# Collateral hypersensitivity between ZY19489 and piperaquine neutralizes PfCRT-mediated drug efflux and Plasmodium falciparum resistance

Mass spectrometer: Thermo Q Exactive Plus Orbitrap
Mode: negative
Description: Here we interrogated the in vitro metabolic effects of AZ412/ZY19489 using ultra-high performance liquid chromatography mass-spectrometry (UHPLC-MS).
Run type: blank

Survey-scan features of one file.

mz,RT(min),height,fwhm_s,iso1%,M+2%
433.320,20.07,6.1e4,3,-,-
479.386,20.08,4.6e5,6,32,-
336.255,20.08,3.1e5,11,19,-
336.196,20.08,1.3e5,7,-,-
374.229,20.08,1.3e5,7,-,-
474.371,20.08,1.0e5,5,-,-
359.193,20.08,9.0e4,3,-,-
440.266,20.08,7.8e4,8,-,-
384.214,20.08,7.8e4,2,-,-
392.277,20.08,7.7e4,4,-,-
489.298,20.08,6.9e4,10,-,-
405.271,20.08,6.8e4,5,-,-
466.337,20.08,6.1e4,3,-,-
397.271,20.08,4.7e5,15,20,-
372.232,20.08,4.3e5,7,-,-
387.243,20.08,4.1e5,7,16,31
330.208,20.08,3.5e5,6,22,-
437.303,20.08,3.4e5,52,-,-
383.329,20.08,2.9e5,5,24,-
379.261,20.08,2.8e5,31,24,-
306.208,20.08,2.8e5,7,-,-
318.208,20.08,2.7e5,14,-,-
403.274,20.08,2.4e5,9,-,-
373.235,20.08,2.0e5,9,-,-
439.282,20.08,1.8e5,34,-,-
433.271,20.08,1.5e5,70,-,-
414.261,20.08,1.3e5,7,-,-
410.274,20.08,7.9e4,19,-,-
312.198,20.08,7.1e4,3,-,-
447.323,20.08,7.0e4,5,-,-
430.293,20.08,6.7e4,7,-,-
337.222,20.08,6.0e4,3,-,-
436.318,20.08,5.9e4,3,-,-
379.233,20.08,5.6e4,11,-,-
493.292,20.08,5.5e4,3,-,-
414.250,20.08,5.5e4,6,-,-
422.275,20.08,5.3e4,4,-,-
359.256,20.09,5.1e5,6,18,-
252.197,20.09,2.6e5,22,-,-
385.308,20.09,2.4e5,7,25,-
526.459,20.09,1.2e5,34,-,-
525.428,20.09,1.2e5,19,-,-
394.279,20.09,7.5e4,11,-,-
375.243,20.09,7.4e4,12,-,-
469.292,20.09,7.1e4,17,-,-
385.344,20.09,6.4e4,5,-,-
295.239,20.10,1.6e5,11,-,-
441.253,20.10,7.8e4,5,-,-
288.218,20.11,2.9e5,6,-,-
331.240,20.11,7.9e4,5,-,-
472.412,20.11,7.4e4,7,-,-
356.281,20.12,1.7e5,6,-,-
403.261,20.12,1.6e5,17,-,-
422.339,20.12,1.5e5,7,-,-
348.266,20.12,7.0e4,5,-,-
375.230,20.12,6.7e4,16,-,-
427.246,20.12,5.8e4,6,-,-
370.260,20.13,3.2e5,23,25,-
327.218,20.13,1.0e5,5,-,-
353.318,20.13,8.0e4,18,-,-
298.239,20.13,7.7e4,14,-,-
483.308,20.13,7.5e4,17,-,-
459.203,20.13,7.2e4,5,-,-
350.253,20.13,6.1e4,5,-,-
764.525,20.13,5.7e4,4,-,-
283.239,20.14,3.8e5,6,-,-
391.261,20.14,2.2e5,42,27,-
359.211,20.14,2.0e5,6,-,-
388.308,20.14,7.2e4,4,-,-
415.260,20.14,7.1e4,10,-,-
478.318,20.14,6.9e4,5,-,-
333.219,20.14,6.7e4,5,-,-
335.271,20.15,4.2e5,14,23,-
250.145,20.15,3.9e5,9,16,-
422.256,20.15,2.9e5,7,25,-
250.181,20.15,1.8e5,15,-,-
386.292,20.15,1.8e5,5,-,-
319.216,20.15,1.5e5,5,-,-
429.326,20.15,1.2e5,7,-,-
440.358,20.15,8.7e4,5,-,-
405.240,20.15,7.6e4,14,-,-
475.225,20.15,7.5e4,3,-,-
430.301,20.15,7.1e4,10,-,-
426.287,20.15,7.1e4,9,-,-
309.255,20.15,6.3e4,3,-,-
466.282,20.15,6.3e4,7,-,-
398.211,20.16,3.6e5,5,22,28
484.376,20.16,2.2e5,6,31,-
451.282,20.16,2.0e5,45,-,-
429.334,20.16,1.9e5,16,-,-
417.276,20.16,1.6e5,46,-,-
527.443,20.16,9.5e4,10,-,-
393.349,20.16,9.3e4,6,-,-
467.277,20.16,8.9e4,25,-,-
408.259,20.16,7.7e4,5,-,-
405.289,20.16,7.2e4,2,-,-
424.327,20.16,5.5e4,3,-,-
470.397,20.17,2.7e5,6,31,-
441.297,20.17,2.7e5,11,23,-
490.365,20.17,1.1e5,4,-,-
371.234,20.17,1.0e5,5,-,-
326.209,20.17,7.7e4,4,-,-
494.397,20.17,7.1e4,3,-,-
473.396,20.17,7.0e4,5,-,-
329.223,20.17,6.5e4,3,-,-
462.287,20.17,6.2e4,11,-,-
467.386,20.17,5.7e4,3,-,-
426.877,20.18,5.0e5,5,-,-
486.898,20.18,4.1e5,5,-,-
432.868,20.18,3.5e5,4,-,-
527.433,20.18,3.1e5,3,38,-
492.889,20.18,2.7e5,5,-,-
316.908,20.18,1.5e5,4,-,-
464.851,20.18,1.3e5,5,-,-
397.230,20.18,1.1e5,4,-,-
434.865,20.18,8.6e4,3,-,-
396.234,20.18,8.5e4,3,-,-
343.297,20.18,8.2e4,6,-,-
320.902,20.18,8.0e4,2,-,-
333.196,20.18,7.6e4,4,-,-
489.213,20.18,7.4e4,3,-,-
426.343,20.18,7.4e4,4,-,-
267.216,20.18,6.9e4,9,-,-
462.854,20.18,5.8e4,2,-,-
318.905,20.19,1.6e5,5,-,-
474.880,20.19,8.5e4,3,-,-
322.203,20.20,2.6e5,13,-,-
418.293,20.20,1.9e5,6,-,-
466.848,20.20,1.3e5,5,-,-
548.444,20.20,1.2e5,3,-,-
410.303,20.20,7.4e4,11,-,-
387.251,20.20,6.3e4,3,-,-
266.213,20.21,4.0e5,17,-,-
425.339,20.21,2.7e5,9,-,-
635.549,20.21,2.3e5,5,39,-
344.224,20.21,2.2e5,13,-,-
402.266,20.21,2.2e5,11,-,-
406.261,20.21,2.1e5,41,-,-
334.180,20.21,1.9e5,7,-,-
390.248,20.21,1.8e5,6,-,-
306.045,20.21,1.2e5,39,-,-
386.275,20.21,1.1e5,8,-,-
441.407,20.21,1.1e5,14,-,-
255.197,20.21,9.4e4,15,-,-
448.308,20.21,7.7e4,3,-,-
443.277,20.21,6.3e4,7,-,-
386.235,20.21,6.0e4,4,-,-
265.192,20.21,5.6e4,2,-,-
477.353,20.22,5.2e5,6,23,-
354.266,20.22,4.8e5,7,21,-
515.332,20.22,2.7e5,5,-,-
364.261,20.22,1.9e5,5,-,-
254.249,20.22,1.7e5,5,-,-
311.198,20.22,9.2e4,4,-,-
305.049,20.22,8.4e4,38,-,-
389.252,20.22,8.4e4,3,-,-
416.302,20.22,7.7e4,4,-,-
265.030,20.22,7.5e4,26,-,-
542.454,20.22,6.9e4,14,-,-
374.255,20.22,6.3e4,3,-,-
476.357,20.23,2.9e5,5,-,-
514.336,20.23,1.4e5,4,-,-
387.323,20.23,1.0e5,16,-,-
448.271,20.23,8.1e4,42,-,-
260.046,20.23,8.0e4,23,-,-
265.181,20.24,4.8e5,5,17,-
337.287,20.24,3.4e5,6,23,-
433.346,20.24,2.4e5,6,-,-
264.164,20.24,2.0e5,4,-,-
455.313,20.24,1.7e5,55,-,-
413.266,20.24,1.6e5,61,-,-
278.148,20.24,1.3e5,6,-,-
497.396,20.24,1.2e5,11,-,-
477.298,20.24,1.2e5,65,-,-
424.308,20.24,7.2e4,20,-,-
473.303,20.24,7.2e4,21,-,-
416.245,20.24,7.2e4,18,-,-
451.318,20.25,3.1e5,26,29,-
373.263,20.25,1.8e5,5,-,-
567.439,20.25,1.6e5,5,-,-
257.176,20.25,1.1e5,7,-,-
459.203,20.25,7.6e4,2,-,-
546.428,20.25,7.5e4,3,-,-
415.355,20.25,7.2e4,7,-,-
521.324,20.25,7.0e4,35,-,-
449.339,20.25,6.7e4,3,-,-
692.523,20.26,9.7e4,3,-,-
269.212,20.26,9.3e4,3,-,-
371.264,20.26,6.7e4,2,-,-
565.423,20.27,2.3e5,3,-,-
315.229,20.27,1.8e5,7,-,-
440.258,20.27,1.5e5,15,-,-
425.258,20.27,1.5e5,8,-,-
513.391,20.27,1.3e5,5,-,-
362.230,20.27,1.2e5,4,-,-
351.206,20.27,1.0e5,4,-,-
562.423,20.27,1.0e5,4,-,-
391.297,20.27,9.0e4,9,-,-
452.302,20.27,8.0e4,11,-,-
380.329,20.27,7.8e4,5,-,-
430.281,20.27,7.4e4,6,-,-
395.328,20.27,7.3e4,16,-,-
465.370,20.28,3.9e5,5,29,-
328.250,20.28,3.8e5,10,22,-
337.208,20.28,3.7e5,6,20,-
296.223,20.28,3.2e5,14,-,-
509.360,20.28,2.8e5,6,36,-
376.250,20.28,2.5e5,14,-,-
335.235,20.28,2.5e5,6,-,-
320.307,20.28,1.6e5,5,-,-
527.407,20.28,1.3e5,3,-,-
495.308,20.28,9.5e4,53,-,-
345.203,20.28,8.9e4,4,-,-
375.250,20.28,8.1e4,5,-,-
333.232,20.28,8.1e4,7,-,-
331.232,20.28,8.0e4,9,-,-
440.302,20.28,8.0e4,5,-,-
366.277,20.28,8.0e4,12,-,-
304.169,20.28,8.0e4,3,-,-
401.266,20.28,7.4e4,5,-,-
442.318,20.28,7.1e4,2,-,-
471.264,20.28,6.0e4,4,-,-
288.218,20.29,3.4e5,6,-,-
467.313,20.29,2.4e5,25,-,-
365.318,20.29,1.6e5,5,-,-
454.354,20.29,1.2e5,4,-,-
327.218,20.29,1.1e5,5,-,-
388.227,20.29,1.1e5,15,-,-
440.358,20.29,9.5e4,6,-,-
511.375,20.29,9.5e4,13,-,-
332.200,20.29,8.2e4,3,-,-
385.234,20.29,8.0e4,5,-,-
447.336,20.29,7.1e4,3,-,-
344.200,20.29,7.1e4,3,-,-
405.277,20.29,3.3e5,28,-,-
295.239,20.29,2.2e5,6,-,-
431.292,20.29,1.6e5,31,-,-
351.302,20.29,1.4e5,5,-,-
411.360,20.29,1.4e5,9,-,-
349.222,20.29,1.2e5,7,-,-
350.217,20.29,9.4e4,3,-,-
523.376,20.29,7.5e4,10,-,-
436.319,20.29,7.2e4,11,-,-
313.214,20.29,6.5e4,7,-,-
355.297,20.30,4.8e5,15,23,-
644.961,20.30,4.7e5,5,-,-
372.287,20.30,4.0e5,5,23,-
436.271,20.30,1.6e5,64,-,-
447.287,20.30,1.4e5,60,-,-
393.248,20.30,7.9e4,5,-,-
377.281,20.30,7.4e4,42,-,-
466.293,20.30,7.3e4,3,-,-
327.266,20.30,7.0e4,10,-,-
388.325,20.30,5.6e4,5,-,-
401.258,20.31,4.1e5,6,-,-
258.198,20.31,2.7e5,5,-,-
432.276,20.31,2.0e5,7,-,-
439.274,20.31,2.0e5,6,-,-
616.545,20.31,1.2e5,9,-,-
350.307,20.31,1.0e5,3,-,-
443.269,20.31,1.0e5,15,-,-
308.200,20.31,1.0e5,5,-,-
273.227,20.31,8.9e4,4,-,-
493.402,20.31,8.6e4,30,-,-
274.145,20.31,7.8e4,3,-,-
356.264,20.31,7.3e4,6,-,-
419.256,20.31,6.5e4,5,-,-
426.298,20.31,6.4e4,15,-,-
455.277,20.31,6.3e4,5,-,-
394.224,20.31,6.2e4,5,-,-
320.200,20.32,5.2e5,9,19,34
365.281,20.32,4.3e5,9,24,-
479.386,20.32,4.0e5,7,28,-
263.165,20.32,1.8e5,7,-,-
403.255,20.32,1.2e5,5,-,-
408.324,20.32,1.1e5,10,-,-
373.235,20.32,8.9e4,6,-,-
495.381,20.32,8.8e4,12,-,-
571.166,20.33,1.8e5,5,-,-
398.234,20.33,1.2e5,5,-,-
358.239,20.33,1.2e5,8,-,-
408.295,20.33,8.3e4,8,-,-
397.237,20.33,8.2e4,3,-,-
301.250,20.33,7.2e4,5,-,-
492.406,20.34,1.8e5,14,-,-
368.200,20.34,1.8e5,6,-,-
413.198,20.34,8.0e4,3,-,-
352.264,20.34,7.9e4,2,-,-
464.302,20.35,3.9e5,7,29,33
281.224,20.35,3.1e5,6,-,-
294.208,20.35,3.1e5,7,-,-
361.250,20.35,1.9e5,15,-,-
265.192,20.35,7.5e4,5,-,-
338.271,20.36,2.7e5,10,27,-
291.161,20.36,2.2e5,7,-,-
329.281,20.36,1.6e5,15,-,-
268.228,20.36,9.0e4,5,-,-
373.250,20.36,8.5e4,8,-,-
323.271,20.36,8.4e4,4,-,-
346.251,20.36,8.3e4,5,-,-
254.249,20.36,8.0e4,4,-,-
383.264,20.36,7.2e4,13,-,-
370.216,20.36,6.6e4,7,-,-
542.454,20.36,6.3e4,7,-,-
842.594,20.36,5.6e4,4,-,-
294.244,20.37,2.3e5,5,-,-
448.308,20.37,9.6e4,4,-,-
486.392,20.37,9.5e4,13,-,-
429.253,20.37,9.4e4,6,-,-
367.213,20.37,9.1e4,4,-,-
337.323,20.37,8.1e4,8,-,-
407.328,20.37,8.1e4,17,-,-
275.166,20.37,7.9e4,4,-,-
415.261,20.37,7.7e4,6,-,-
373.335,20.37,6.8e4,2,-,-
442.293,20.37,6.7e4,4,-,-
453.298,20.38,3.5e5,11,24,-
429.370,20.38,2.4e5,10,-,-
285.207,20.38,1.7e5,6,-,-
378.266,20.38,1.6e5,6,-,-
445.321,20.38,1.5e5,11,-,-
377.258,20.38,1.5e5,9,-,-
426.323,20.38,1.0e5,9,-,-
313.239,20.38,9.7e4,13,-,-
386.292,20.38,8.1e4,6,-,-
476.357,20.38,7.3e4,3,-,-
441.253,20.38,6.2e4,7,-,-
466.282,20.38,5.6e4,3,-,-
484.376,20.39,2.3e5,5,-,-
332.200,20.39,1.8e5,5,-,-
370.344,20.39,1.4e5,6,-,-
434.292,20.39,1.4e5,9,-,-
307.203,20.39,8.0e4,3,-,-
458.268,20.39,7.4e4,2,-,-
470.360,20.39,6.6e4,4,-,-
556.470,20.40,1.6e5,7,-,-
286.239,20.40,9.3e4,14,-,-
508.412,20.40,8.9e4,3,-,-
497.324,20.40,8.6e4,68,-,-
358.280,20.40,8.2e4,8,-,-
460.332,20.40,8.2e4,3,-,-
462.287,20.40,8.1e4,52,-,-
425.347,20.40,7.5e4,5,-,-
496.412,20.40,7.0e4,7,-,-
480.345,20.40,6.3e4,13,-,-
416.350,20.40,6.1e4,3,-,-
429.277,20.40,6.1e4,6,-,-
415.355,20.40,5.4e4,7,-,-
387.243,20.41,5.2e5,10,-,-
370.264,20.41,5.1e5,5,23,-
429.297,20.41,4.7e5,16,22,16
412.271,20.41,4.4e5,7,24,-
413.104,20.41,4.1e5,5,19,-
446.292,20.41,3.5e5,8,27,-
405.253,20.41,2.2e5,8,-,-
334.287,20.41,1.6e5,5,-,-
389.240,20.41,1.5e5,10,-,-
409.280,20.41,1.3e5,8,-,-
386.271,20.41,1.2e5,9,-,-
487.318,20.41,1.1e5,56,-,-
398.275,20.41,7.4e4,12,-,-
447.336,20.41,7.2e4,5,-,-
360.276,20.41,6.8e4,5,-,-
407.250,20.41,6.5e4,3,-,-
482.332,20.41,6.4e4,7,-,-
333.232,20.41,6.4e4,5,-,-
380.292,20.42,1.3e5,6,-,-
473.125,20.42,8.9e4,2,-,-
408.276,20.44,5.2e5,7,-,-
424.344,20.44,2.6e5,7,-,-
277.229,20.44,1.9e5,5,-,-
268.156,20.44,1.0e5,13,-,-
257.213,20.44,9.9e4,7,-,-
341.281,20.44,9.8e4,19,-,-
330.265,20.44,9.7e4,5,-,-
398.211,20.44,7.8e4,5,-,-
509.324,20.44,7.8e4,39,-,-
343.297,20.44,7.6e4,7,-,-
497.397,20.44,7.5e4,11,-,-
411.259,20.44,7.3e4,8,-,-
356.264,20.44,6.5e4,6,-,-
313.222,20.44,6.3e4,4,-,-
390.266,20.45,4.1e5,10,24,-
424.271,20.45,4.0e5,9,26,-
375.236,20.45,3.0e5,5,-,-
309.255,20.45,2.8e5,5,-,-
302.190,20.45,2.3e5,5,-,-
434.255,20.45,2.1e5,6,-,-
347.211,20.45,2.1e5,4,-,-
345.232,20.45,2.1e5,4,-,-
436.290,20.45,2.0e5,8,-,-
336.219,20.45,1.4e5,26,-,-
491.313,20.45,1.3e5,54,-,-
414.242,20.45,1.2e5,7,-,-
459.203,20.45,1.1e5,8,-,-
484.449,20.45,9.9e4,5,-,-
492.334,20.45,9.5e4,5,-,-
353.318,20.45,7.3e4,7,-,-
333.255,20.45,7.3e4,23,-,-
387.266,20.45,7.2e4,34,-,-
